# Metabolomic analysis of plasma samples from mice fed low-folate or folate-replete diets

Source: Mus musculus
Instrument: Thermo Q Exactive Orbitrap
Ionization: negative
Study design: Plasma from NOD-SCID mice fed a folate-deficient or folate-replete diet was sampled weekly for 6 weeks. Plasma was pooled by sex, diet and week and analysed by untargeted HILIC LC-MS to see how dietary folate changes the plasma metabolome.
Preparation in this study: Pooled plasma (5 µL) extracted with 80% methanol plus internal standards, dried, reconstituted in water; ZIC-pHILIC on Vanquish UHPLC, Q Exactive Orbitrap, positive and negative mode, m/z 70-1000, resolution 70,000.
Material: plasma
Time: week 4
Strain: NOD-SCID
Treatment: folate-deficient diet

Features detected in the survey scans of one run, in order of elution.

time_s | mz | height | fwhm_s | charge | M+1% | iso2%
978 | 350.861 | 2.7e4 | 103 | - | - | -
979 | 265.148 | 3.8e4 | 140 | - | - | -
979 | 196.937 | 2.0e4 | 84 | - | - | -
982 | 95.980 | 1.8e5 | 69 | - | - | -
982 | 195.906 | 8.3e4 | 179 | - | - | -
984 | 328.926 | 1.7e5 | 208 | 1 | 18 | 13
984 | 272.884 | 1.1e5 | 170 | - | - | -
985 | 293.892 | 5.7e4 | 129 | - | - | -
987 | 273.884 | 2.7e4 | 111 | - | - | -
988 | 125.900 | 8.5e4 | 67 | - | - | -
988 | 172.952 | 2.0e4 | 10 | - | - | -
988 | 371.869 | 1.9e4 | 84 | - | - | -
989 | 135.945 | 4.3e4 | 168 | - | - | -
992 | 250.037 | 2.7e4 | 49 | - | - | -
992 | 319.900 | 2.5e4 | 218 | - | - | -
992 | 288.910 | 2.4e4 | 66 | - | - | -
993 | 235.954 | 2.3e4 | 83 | - | - | -
993 | 79.957 | 2.2e4 | 114 | - | - | -
995 | 156.944 | 1.7e5 | 218 | - | - | -
995 | 310.903 | 1.6e5 | 139 | - | - | -
995 | 311.902 | 3.7e4 | 124 | - | - | -
995 | 229.072 | 1.8e4 | 163 | - | - | -
996 | 192.912 | 3.2e4 | 148 | - | - | -
996 | 136.937 | 2.9e4 | 162 | - | - | -
999 | 136.992 | 3.1e4 | 107 | - | - | -
1001 | 311.169 | 1.8e4 | 173 | - | - | -
1002 | 155.947 | 1.7e5 | 175 | - | - | -
1002 | 233.925 | 1.4e5 | 170 | - | - | -
1002 | 313.932 | 4.2e4 | 89 | - | - | -
1002 | 242.962 | 2.6e4 | 140 | - | - | -
1004 | 392.865 | 6.0e4 | 196 | - | - | -
1004 | 118.051 | 1.8e4 | 83 | - | - | -
1005 | 96.978 | 1.3e5 | 263 | - | - | -
1005 | 94.984 | 2.6e4 | 7 | - | - | -
1006 | 314.887 | 1.1e5 | 201 | - | - | -
1010 | 170.997 | 2.2e5 | 153 | - | - | -
1012 | 137.941 | 2.0e4 | 108 | - | - | -
1012 | 222.927 | 1.9e4 | 101 | - | - | -
1012 | 172.952 | 1.9e4 | 36 | - | - | -
1012 | 300.904 | 1.8e4 | 212 | - | - | -
1012 | 72.970 | 1.8e4 | 120 | - | - | -
1017 | 414.846 | 5.2e4 | 161 | - | - | -
1018 | 94.978 | 2.6e4 | 21 | - | - | -
1018 | 325.185 | 2.2e4 | 83 | - | - | -
1020 | 133.015 | 2.3e4 | 144 | - | - | -
1022 | 94.993 | 1.6e5 | 66 | - | - | -
1022 | 279.234 | 1.3e5 | 5 | - | - | -
1023 | 134.865 | 2.2e4 | 67 | - | - | -
1024 | 125.900 | 8.1e4 | 17 | - | - | -
1026 | 172.970 | 6.7e4 | 175 | - | - | -
1027 | 250.948 | 1.1e5 | 212 | - | - | -
1029 | 212.835 | 3.2e4 | 128 | - | - | -
1029 | 220.888 | 1.8e4 | 118 | - | - | -
1030 | 120.997 | 2.8e4 | 70 | - | - | -
1034 | 222.916 | 1.1e5 | 215 | - | - | -
1035 | 140.979 | 1.4e5 | 179 | - | - | -
1037 | 125.900 | 6.6e4 | 11 | - | - | -
1043 | 290.030 | 3.5e4 | 214 | - | - | -
1044 | 254.920 | 8.1e4 | 143 | - | - | -
1044 | 332.897 | 2.4e4 | 84 | - | - | -
1044 | 272.019 | 2.1e4 | 123 | - | - | -
1044 | 172.966 | 1.9e4 | 17 | - | - | -
1045 | 176.942 | 2.1e4 | 73 | - | - | -
1045 | 327.986 | 1.9e4 | 40 | - | - | -
1046 | 139.007 | 1.8e5 | 35 | - | - | -
1046 | 436.828 | 3.9e4 | 100 | - | - | -
1047 | 262.920 | 2.3e4 | 44 | - | - | -
1047 | 198.866 | 1.9e4 | 134 | - | - | -
1049 | 132.868 | 2.8e4 | 98 | - | - | -
1050 | 214.833 | 3.5e4 | 134 | - | - | -
1051 | 125.900 | 8.3e4 | 24 | - | - | -
1051 | 94.978 | 2.8e4 | 23 | - | - | -
1051 | 460.848 | 2.6e4 | 50 | - | - | -
1052 | 154.960 | 7.5e4 | 201 | - | - | -
1052 | 393.958 | 2.0e4 | 69 | - | - | -
1054 | 204.914 | 1.4e5 | 207 | - | - | -
1054 | 180.959 | 9.6e4 | 217 | - | - | -
1056 | 294.912 | 2.6e4 | 41 | - | - | -
1056 | 520.812 | 2.4e4 | 57 | - | - | -
1057 | 276.902 | 2.1e4 | 23 | - | - | -
1060 | 336.869 | 4.5e4 | 123 | - | - | -
1061 | 542.793 | 1.8e4 | 30 | - | - | -
1062 | 312.012 | 7.6e4 | 131 | - | - | -
1062 | 360.889 | 3.7e4 | 86 | - | - | -
1063 | 178.935 | 4.2e4 | 80 | - | - | -
1064 | 194.953 | 3.8e4 | 64 | - | - | -
1066 | 244.906 | 1.4e5 | 63 | - | - | -
1066 | 246.930 | 8.8e4 | 85 | - | - | -
1066 | 376.862 | 7.4e4 | 56 | - | - | -
1066 | 328.880 | 5.7e4 | 41 | - | - | -
1066 | 377.984 | 5.4e4 | 58 | - | - | -
1066 | 354.880 | 5.3e4 | 80 | - | - | -
1066 | 260.929 | 3.2e4 | 106 | - | - | -
1066 | 476.821 | 2.2e4 | 53 | - | - | -
1066 | 248.928 | 1.8e4 | 53 | - | - | -
1067 | 262.908 | 7.4e4 | 103 | - | - | -
1067 | 286.923 | 2.3e4 | 13 | - | - | -
1067 | 437.828 | 1.9e4 | 23 | - | - | -
1068 | 417.976 | 4.3e4 | 15 | - | - | -
1068 | 203.835 | 3.3e4 | 109 | - | - | -
1068 | 234.945 | 2.2e4 | 30 | - | - | -
1068 | 282.911 | 2.2e4 | 60 | - | - | -
1068 | 316.894 | 2.2e4 | 19 | - | - | -
1069 | 310.878 | 1.2e5 | 39 | - | - | -
1069 | 350.871 | 1.0e5 | 12 | - | - | -
1069 | 312.902 | 4.2e4 | 51 | - | - | -
1069 | 483.948 | 3.9e4 | 11 | - | - | -
1069 | 482.825 | 3.1e4 | 9 | - | - | -
1069 | 426.861 | 3.0e4 | 11 | - | - | -
1069 | 396.853 | 2.9e4 | 7 | - | - | -
1069 | 534.816 | 2.8e4 | 8 | - | - | -
1071 | 416.843 | 8.1e4 | 11 | - | - | -
1071 | 434.857 | 7.7e4 | 7 | - | - | -
1071 | 291.896 | 4.2e4 | 12 | - | - | -
1071 | 394.852 | 3.8e4 | 18 | - | - | -
1071 | 352.895 | 3.0e4 | 16 | - | - | -
1071 | 429.840 | 2.8e4 | 6 | - | - | -
1071 | 589.914 | 2.8e4 | 11 | - | - | -
1071 | 556.798 | 2.7e4 | 5 | - | - | -
1071 | 512.834 | 2.7e4 | 7 | - | - | -
1071 | 388.866 | 2.4e4 | 4 | - | - | -
1071 | 434.844 | 2.4e4 | 15 | - | - | -
1071 | 448.840 | 2.3e4 | 6 | - | - | -
1071 | 428.853 | 1.9e4 | 11 | - | - | -
1071 | 523.941 | 1.8e4 | 22 | - | - | -
1071 | 378.874 | 1.8e4 | 16 | - | - | -
1072 | 456.836 | 5.8e4 | 10 | - | - | -
1072 | 540.822 | 5.6e4 | 7 | - | - | -
1072 | 351.891 | 5.5e4 | 14 | - | - | -
1072 | 331.895 | 5.1e4 | 11 | - | - | -
1072 | 364.874 | 4.4e4 | 7 | - | - | -
1072 | 474.849 | 4.2e4 | 10 | - | - | -
1072 | 522.807 | 3.9e4 | 8 | - | - | -
1072 | 311.892 | 3.7e4 | 8 | - | - | -
1072 | 646.788 | 3.6e4 | 10 | - | - | -
1072 | 628.773 | 3.4e4 | 10 | - | - | -
1072 | 562.801 | 3.1e4 | 6 | - | - | -
1072 | 946.671 | 2.6e4 | 5 | - | - | -
1072 | 734.738 | 2.2e4 | 6 | - | - | -
1072 | 629.907 | 2.2e4 | 8 | - | - | -
1072 | 488.829 | 2.1e4 | 8 | - | - | -
1073 | 384.877 | 1.4e5 | 8 | - | - | -
1073 | 417.863 | 7.6e4 | 8 | 1 | 39 | -
1073 | 580.815 | 5.5e4 | 12 | - | - | -
1073 | 344.878 | 5.2e4 | 8 | - | - | -
1073 | 397.860 | 5.0e4 | 10 | - | - | -
1073 | 373.886 | 4.8e4 | 10 | - | - | -
1073 | 375.870 | 4.6e4 | 10 | - | - | -
1073 | 840.706 | 3.7e4 | 12 | - | - | -
1073 | 303.903 | 3.5e4 | 8 | - | - | -
1073 | 336.890 | 3.4e4 | 18 | - | - | -
1073 | 409.868 | 3.2e4 | 30 | - | - | -
1073 | 503.824 | 2.8e4 | 7 | - | - | -
1073 | 437.859 | 2.2e4 | 12 | - | - | -
1073 | 425.850 | 1.8e4 | 7 | - | - | -
1074 | 125.900 | 1.0e5 | 18 | - | - | -
1074 | 735.756 | 4.4e4 | 12 | - | - | -
1074 | 355.874 | 4.0e4 | 10 | - | - | -
1074 | 523.821 | 3.9e4 | 7 | - | - | -
1074 | 450.843 | 3.3e4 | 10 | - | - | -
1074 | 629.790 | 3.1e4 | 12 | - | - | -
1074 | 682.774 | 3.0e4 | 10 | - | - | -
1074 | 515.832 | 3.0e4 | 12 | - | - | -
1074 | 620.787 | 2.6e4 | 15 | 1 | 54 | -
1075 | 640.784 | 4.9e4 | 19 | - | - | -
1075 | 356.886 | 4.1e4 | 12 | - | - | -
1075 | 576.806 | 3.9e4 | 6 | - | - | -
1075 | 567.803 | 3.4e4 | 11 | - | - | -
1075 | 91.639 | 3.3e4 | 5 | - | - | -
1075 | 495.836 | 3.0e4 | 6 | - | - | -
1075 | 743.747 | 2.8e4 | 10 | - | - | -
1075 | 905.696 | 2.3e4 | 5 | - | - | -
1075 | 785.738 | 2.3e4 | 8 | - | - | -
1075 | 587.800 | 2.2e4 | 10 | - | - | -
1075 | 82.961 | 1.8e4 | 29 | - | - | -
1077 | 673.770 | 4.1e4 | 12 | - | - | -
1077 | 813.737 | 3.9e4 | 23 | - | - | -
1077 | 885.701 | 3.4e4 | 5 | - | - | -
1077 | 82.975 | 3.4e4 | 8 | - | - | -
1077 | 715.756 | 2.8e4 | 11 | - | - | -
1077 | 794.733 | 2.8e4 | 11 | - | - | -
1077 | 79.865 | 2.7e4 | 17 | - | - | -
1077 | 94.984 | 2.6e4 | 16 | - | - | -
1077 | 478.859 | 2.2e4 | 6 | - | - | -
1077 | 462.850 | 2.1e4 | 11 | - | - | -
1078 | 894.706 | 4.8e4 | 23 | - | - | -
1078 | 94.982 | 4.8e4 | 6 | - | - | -
1078 | 898.710 | 3.6e4 | 20 | - | - | -
1078 | 779.736 | 3.2e4 | 12 | - | - | -
1078 | 683.778 | 3.1e4 | 7 | - | - | -
1078 | 439.864 | 2.4e4 | 7 | - | - | -
1079 | 732.095 | 1.6e5 | 19 | - | - | -
1079 | 683.444 | 1.2e5 | 19 | - | - | -
1079 | 696.774 | 8.8e4 | 19 | - | - | -
1079 | 114.936 | 6.9e4 | 52 | - | - | -
1079 | 686.281 | 6.7e4 | 21 | - | - | -
1079 | 800.733 | 5.0e4 | 19 | - | - | -
1079 | 654.789 | 4.8e4 | 19 | - | - | -
1079 | 707.771 | 3.0e4 | 24 | - | - | -
1079 | 556.808 | 3.0e4 | 10 | - | - | -
